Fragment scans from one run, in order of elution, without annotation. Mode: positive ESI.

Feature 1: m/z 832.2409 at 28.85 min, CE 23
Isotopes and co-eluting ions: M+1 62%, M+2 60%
355.0698 [1.00]
299.0619 [0.21]
429.0899 [0.14]
239.0952 [0.12]
415.0373 [0.11]
281.0523 [0.10]
492.5263 [0.08]
95.9317 [0.07]

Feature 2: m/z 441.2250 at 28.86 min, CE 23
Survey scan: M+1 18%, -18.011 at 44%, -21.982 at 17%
441.2245 [1.00]
160.0649 [0.05]
78.9266 [0.05]
305.9787 [0.05]
120.8331 [0.05]
357.1383 [0.04]

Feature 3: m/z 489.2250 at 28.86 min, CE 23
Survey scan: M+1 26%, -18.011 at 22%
489.2249 [1.00]
441.4888 [0.09]
460.1518 [0.08]
166.8117 [0.08]
431.3174 [0.08]
282.8870 [0.08]
66.9926 [0.08]
326.6970 [0.07]
174.1103 [0.07]

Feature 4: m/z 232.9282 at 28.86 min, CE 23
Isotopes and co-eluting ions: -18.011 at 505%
202.0166 [1.00]

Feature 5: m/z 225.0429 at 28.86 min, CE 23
225.0432 [1.00]
60.0633 [0.66]
223.2235 [0.62]
53.0210 [0.60]
116.8562 [0.58]
162.8915 [0.57]

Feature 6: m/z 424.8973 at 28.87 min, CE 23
107.1075 [1.00]
110.8592 [0.97]
127.8711 [0.92]
176.0655 [0.86]

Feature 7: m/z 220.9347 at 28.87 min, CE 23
90.9765 [1.00]
76.9577 [0.23]
74.9553 [0.23]

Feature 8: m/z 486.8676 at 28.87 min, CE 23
258.0503 [1.00]
88.1229 [0.93]
184.9360 [0.92]
439.3093 [0.89]
353.1774 [0.87]
297.2243 [0.86]
51.9263 [0.84]
158.0736 [0.83]
69.9540 [0.77]

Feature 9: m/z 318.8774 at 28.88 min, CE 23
88.9783 [1.00]
251.2634 [0.78]
164.4265 [0.74]
119.3082 [0.73]
137.4500 [0.73]
90.6842 [0.72]
98.4039 [0.70]
298.6663 [0.70]
222.4219 [0.67]
69.1264 [0.67]

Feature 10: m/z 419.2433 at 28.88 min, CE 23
68.0558 [1.00]
413.0425 [0.87]
72.0753 [0.83]
60.0152 [0.82]
158.8307 [0.73]

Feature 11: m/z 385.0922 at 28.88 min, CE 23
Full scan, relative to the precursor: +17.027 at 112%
385.0919 [1.00]
82.0600 [0.16]
69.6657 [0.16]
223.4489 [0.15]
146.0564 [0.15]
98.3335 [0.15]
56.1496 [0.14]
118.7010 [0.14]
79.3058 [0.14]
83.5495 [0.14]

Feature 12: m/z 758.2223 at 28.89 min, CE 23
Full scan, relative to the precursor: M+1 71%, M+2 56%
299.0615 [1.00]
429.0891 [0.60]
503.1080 [0.59]
359.0287 [0.45]
355.0698 [0.44]
415.0370 [0.35]
281.0511 [0.33]
239.0955 [0.20]
221.0848 [0.19]
167.0557 [0.11]

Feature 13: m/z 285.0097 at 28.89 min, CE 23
126.1412 [1.00]
78.0300 [0.99]
56.0685 [0.90]
91.0056 [0.88]

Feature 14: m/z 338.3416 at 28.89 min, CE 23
338.3417 [1.00]
240.0395 [0.58]
88.9780 [0.58]
142.8651 [0.45]
141.8900 [0.43]
64.0256 [0.39]

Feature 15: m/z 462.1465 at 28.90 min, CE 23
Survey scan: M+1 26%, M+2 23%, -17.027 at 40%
458.4908 [1.00]
150.9412 [0.84]
226.9972 [0.83]
52.9007 [0.81]
163.0862 [0.81]
227.8133 [0.81]
276.1058 [0.80]
195.8837 [0.77]
424.9135 [0.69]
78.9139 [0.67]

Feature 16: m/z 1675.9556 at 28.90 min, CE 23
304.0569 [1.00]
550.5975 [0.87]
372.7754 [0.81]
206.2112 [0.78]
371.9252 [0.75]
154.5010 [0.75]
599.0223 [0.73]
689.9418 [0.73]
234.2986 [0.68]
259.5481 [0.64]

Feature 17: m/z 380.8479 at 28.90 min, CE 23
312.8606 [1.00]
82.0965 [0.49]
184.0376 [0.40]
128.1728 [0.39]

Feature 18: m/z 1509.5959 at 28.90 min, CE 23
939.4398 [1.00]
216.6531 [0.92]
879.4647 [0.84]
627.8529 [0.83]
1261.0029 [0.82]
243.7813 [0.79]
840.3907 [0.77]
181.3398 [0.76]
224.8273 [0.76]
155.3936 [0.74]

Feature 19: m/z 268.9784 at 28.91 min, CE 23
75.3084 [1.00]
105.0075 [0.99]
95.7716 [0.99]
230.4095 [0.98]
69.8189 [0.98]
88.9782 [0.97]
81.4197 [0.94]

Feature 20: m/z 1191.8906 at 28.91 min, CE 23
152.4350 [1.00]
179.5776 [0.97]
237.4981 [0.96]
494.7567 [0.93]
439.1934 [0.92]

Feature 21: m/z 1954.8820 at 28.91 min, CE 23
936.9872 [1.00]
727.6520 [1.00]
729.5870 [0.91]
349.5352 [0.88]
400.6573 [0.86]
1296.7465 [0.86]
542.9564 [0.84]
332.8086 [0.80]
1086.0082 [0.79]
811.2734 [0.79]

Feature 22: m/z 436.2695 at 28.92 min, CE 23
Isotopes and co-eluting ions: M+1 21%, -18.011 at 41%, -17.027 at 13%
259.9990 [1.00]
209.1019 [0.85]
258.7307 [0.83]
68.0519 [0.83]
68.9318 [0.79]
68.8992 [0.79]
299.2218 [0.78]

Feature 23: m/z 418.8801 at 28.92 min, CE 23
64.0712 [1.00]
277.9244 [0.97]
93.0780 [0.92]
97.0600 [0.87]

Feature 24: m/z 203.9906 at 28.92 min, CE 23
203.9907 [1.00]
68.0940 [0.16]
126.0377 [0.15]
159.8349 [0.15]
158.0675 [0.14]

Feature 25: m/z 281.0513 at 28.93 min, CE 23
281.0511 [1.00]
160.6646 [0.55]
177.5719 [0.50]
83.1717 [0.50]
124.7904 [0.48]
53.4769 [0.48]
267.2801 [0.46]
101.6454 [0.46]
71.4054 [0.45]

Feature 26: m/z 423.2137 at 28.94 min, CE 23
423.2142 [1.00]
368.2506 [0.12]
205.1222 [0.11]
139.1737 [0.11]
64.9505 [0.10]
194.8703 [0.10]

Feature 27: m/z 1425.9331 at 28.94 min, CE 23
876.4518 [1.00]
512.8311 [1.00]
480.2146 [0.96]
493.2097 [0.96]
258.8012 [0.89]

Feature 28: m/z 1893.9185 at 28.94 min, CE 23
657.0411 [1.00]
652.3920 [0.98]
199.3928 [0.93]
1731.2384 [0.91]
853.7645 [0.88]
1137.3721 [0.87]
173.4213 [0.84]
236.5039 [0.83]
156.9039 [0.79]

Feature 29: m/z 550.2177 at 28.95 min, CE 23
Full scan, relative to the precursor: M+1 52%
59.0176 [1.00]
109.8705 [0.91]
346.7964 [0.90]
159.1097 [0.88]
420.8518 [0.87]
259.1111 [0.87]
264.1348 [0.86]
169.0799 [0.84]

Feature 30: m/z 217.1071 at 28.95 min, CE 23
217.1068 [1.00]
155.0702 [0.19]
201.8776 [0.17]
173.9174 [0.16]
161.8746 [0.16]
212.1557 [0.15]
197.9073 [0.15]
122.9058 [0.13]

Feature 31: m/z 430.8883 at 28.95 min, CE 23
361.0266 [1.00]
360.0306 [0.41]
343.0171 [0.32]
238.2267 [0.31]
283.0424 [0.28]
66.8806 [0.26]
206.2377 [0.26]
325.1280 [0.24]

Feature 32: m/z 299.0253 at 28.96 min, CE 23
227.0919 [1.00]
143.9363 [0.95]
53.0013 [0.91]
78.9981 [0.87]
236.8450 [0.83]

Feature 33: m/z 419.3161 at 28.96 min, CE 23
71.9004 [1.00]
65.9020 [0.89]
222.8244 [0.82]
353.2365 [0.81]
90.9534 [0.80]
347.0445 [0.79]

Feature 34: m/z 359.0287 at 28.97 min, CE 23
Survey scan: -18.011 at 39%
83.7467 [1.00]
69.4039 [0.88]
103.7712 [0.83]
67.1815 [0.80]
251.3188 [0.79]
113.2810 [0.77]
236.6518 [0.74]
65.6657 [0.73]
78.7844 [0.72]
125.8008 [0.71]

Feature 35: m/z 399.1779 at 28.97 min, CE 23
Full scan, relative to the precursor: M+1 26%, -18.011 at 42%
399.1777 [1.00]
281.2056 [0.03]
240.9777 [0.03]

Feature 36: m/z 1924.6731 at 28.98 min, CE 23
1656.3580 [1.00]
1485.4323 [0.89]
363.7357 [0.86]
794.3710 [0.85]
714.2288 [0.83]
264.6132 [0.83]
946.3768 [0.83]
583.5862 [0.83]
225.4671 [0.82]
214.7246 [0.81]

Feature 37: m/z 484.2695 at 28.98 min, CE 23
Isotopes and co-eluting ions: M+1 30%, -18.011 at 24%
404.0202 [1.00]
223.9539 [0.89]
292.8650 [0.86]
221.0452 [0.85]
351.9048 [0.80]
346.9246 [0.77]

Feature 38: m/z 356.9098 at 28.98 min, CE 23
287.0073 [1.00]
73.0467 [0.54]
286.0097 [0.32]
158.0474 [0.29]
171.0056 [0.28]
191.1488 [0.25]
272.2433 [0.24]
64.9361 [0.22]

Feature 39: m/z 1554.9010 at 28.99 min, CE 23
326.6961 [1.00]
496.5660 [0.96]
999.7828 [0.93]
171.1672 [0.92]
270.1890 [0.91]
209.6107 [0.91]
151.4914 [0.90]
153.5978 [0.83]

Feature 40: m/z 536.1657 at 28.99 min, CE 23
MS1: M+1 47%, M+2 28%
299.0621 [1.00]
415.0357 [0.63]
503.1043 [0.51]
80.9231 [0.36]
87.9351 [0.34]
102.0365 [0.33]
281.0542 [0.32]
132.0301 [0.31]
123.9213 [0.29]

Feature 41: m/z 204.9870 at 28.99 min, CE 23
204.9869 [1.00]
88.9781 [0.20]
143.9821 [0.15]
167.9895 [0.14]

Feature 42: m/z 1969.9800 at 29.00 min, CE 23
787.7724 [1.00]
252.9874 [0.90]
1218.8073 [0.90]
176.2981 [0.89]
171.7495 [0.87]
158.5878 [0.86]
1119.6918 [0.85]
853.2449 [0.84]
210.7635 [0.83]
439.3654 [0.81]

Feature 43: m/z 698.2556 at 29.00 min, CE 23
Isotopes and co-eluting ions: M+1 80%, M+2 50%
295.1030 [1.00]
239.0940 [0.98]
369.1217 [0.88]
195.1051 [0.52]
270.7454 [0.47]
139.8601 [0.45]
326.0519 [0.44]
104.9237 [0.44]
281.7295 [0.44]
333.0379 [0.44]

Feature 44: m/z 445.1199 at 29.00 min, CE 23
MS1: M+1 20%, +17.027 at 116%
359.0279 [1.00]
323.7056 [0.55]
271.1324 [0.53]
233.2768 [0.48]
243.2881 [0.48]

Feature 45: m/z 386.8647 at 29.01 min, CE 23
355.0700 [1.00]
148.1250 [0.89]
304.0085 [0.82]
228.0773 [0.80]
95.9801 [0.79]

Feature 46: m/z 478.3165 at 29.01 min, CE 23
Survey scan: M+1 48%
315.7583 [1.00]
257.1401 [0.98]
212.1649 [0.97]
50.9572 [0.83]

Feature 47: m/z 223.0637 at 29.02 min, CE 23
223.0638 [1.00]
190.8899 [0.13]
124.8701 [0.13]

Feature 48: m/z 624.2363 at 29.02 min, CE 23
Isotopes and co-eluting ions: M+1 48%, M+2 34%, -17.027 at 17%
295.1026 [1.00]
334.0756 [0.84]
85.8876 [0.83]
129.8610 [0.79]
376.3185 [0.75]
298.7683 [0.73]
417.7083 [0.70]
525.7178 [0.70]
274.2228 [0.69]

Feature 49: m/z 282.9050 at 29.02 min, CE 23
268.1025 [1.00]
65.0329 [0.93]

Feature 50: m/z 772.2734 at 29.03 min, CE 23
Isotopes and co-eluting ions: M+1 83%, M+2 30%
202.0658 [1.00]
80.9478 [0.69]
154.0347 [0.66]
369.1214 [0.62]
239.0948 [0.62]
202.8745 [0.57]
168.8660 [0.57]
298.8153 [0.55]
161.1068 [0.54]
184.1769 [0.51]

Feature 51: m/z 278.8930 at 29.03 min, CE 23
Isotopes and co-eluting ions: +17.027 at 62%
257.8514 [1.00]
77.0109 [0.99]
71.9875 [0.97]
70.0124 [0.94]
236.1129 [0.93]
116.8706 [0.87]

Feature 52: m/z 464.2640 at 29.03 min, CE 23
113.6625 [1.00]
281.4833 [0.87]
275.0111 [0.84]
145.6275 [0.77]
310.8513 [0.72]
67.4703 [0.72]
157.8499 [0.71]

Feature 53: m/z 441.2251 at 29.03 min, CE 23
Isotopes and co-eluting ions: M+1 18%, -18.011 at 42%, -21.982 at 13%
441.2250 [1.00]
202.0657 [0.08]
284.0328 [0.05]
166.8841 [0.05]
251.2263 [0.04]

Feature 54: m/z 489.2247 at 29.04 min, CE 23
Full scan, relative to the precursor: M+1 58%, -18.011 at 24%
489.2260 [1.00]
418.9932 [0.11]
171.2000 [0.11]
447.3666 [0.10]
142.0201 [0.09]
85.9086 [0.08]

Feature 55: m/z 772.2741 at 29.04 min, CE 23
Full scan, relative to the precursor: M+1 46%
704.4023 [1.00]
257.7827 [0.97]
483.5223 [0.93]
131.8740 [0.92]
379.1828 [0.89]
600.1149 [0.86]
241.1317 [0.83]

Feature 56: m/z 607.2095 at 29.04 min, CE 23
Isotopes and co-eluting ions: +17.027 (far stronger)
133.9675 [1.00]
103.3662 [0.90]
220.9095 [0.86]
157.6981 [0.84]
363.5204 [0.83]
303.5314 [0.81]
96.8456 [0.78]
108.6936 [0.76]
235.3052 [0.71]

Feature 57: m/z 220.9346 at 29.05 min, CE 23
90.9765 [1.00]
123.1161 [0.16]
61.9826 [0.15]

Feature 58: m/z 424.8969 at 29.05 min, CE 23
62.0254 [1.00]
118.0518 [0.84]
165.9274 [0.83]
158.9245 [0.82]
215.0563 [0.81]
142.0440 [0.80]
221.0798 [0.80]
100.0909 [0.79]
206.1524 [0.77]
96.9264 [0.72]

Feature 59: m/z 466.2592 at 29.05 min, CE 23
87.9345 [1.00]
219.1660 [0.95]
459.0555 [0.91]
179.1134 [0.91]
170.0141 [0.90]
222.0045 [0.81]

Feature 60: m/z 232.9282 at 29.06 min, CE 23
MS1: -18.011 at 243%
59.6317 [1.00]
102.4941 [1.00]
131.3761 [0.95]
50.4036 [0.91]
109.4961 [0.91]
59.6597 [0.89]
67.3207 [0.88]
53.6411 [0.78]

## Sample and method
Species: Homo sapiens
Acquired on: Thermo Orbitrap Exploris 240
Study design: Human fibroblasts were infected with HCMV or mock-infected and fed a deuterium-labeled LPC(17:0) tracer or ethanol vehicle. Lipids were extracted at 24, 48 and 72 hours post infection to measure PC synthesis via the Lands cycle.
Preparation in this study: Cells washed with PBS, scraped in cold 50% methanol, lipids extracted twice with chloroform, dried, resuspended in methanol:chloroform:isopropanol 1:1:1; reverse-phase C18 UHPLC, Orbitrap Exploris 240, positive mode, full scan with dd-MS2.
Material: cultured fibroblast cells
Treatment: HCMV infection (TB40/E-GFP)
Time: 72 hours post infection
Strain: HFF-hTERT fibroblasts
Title: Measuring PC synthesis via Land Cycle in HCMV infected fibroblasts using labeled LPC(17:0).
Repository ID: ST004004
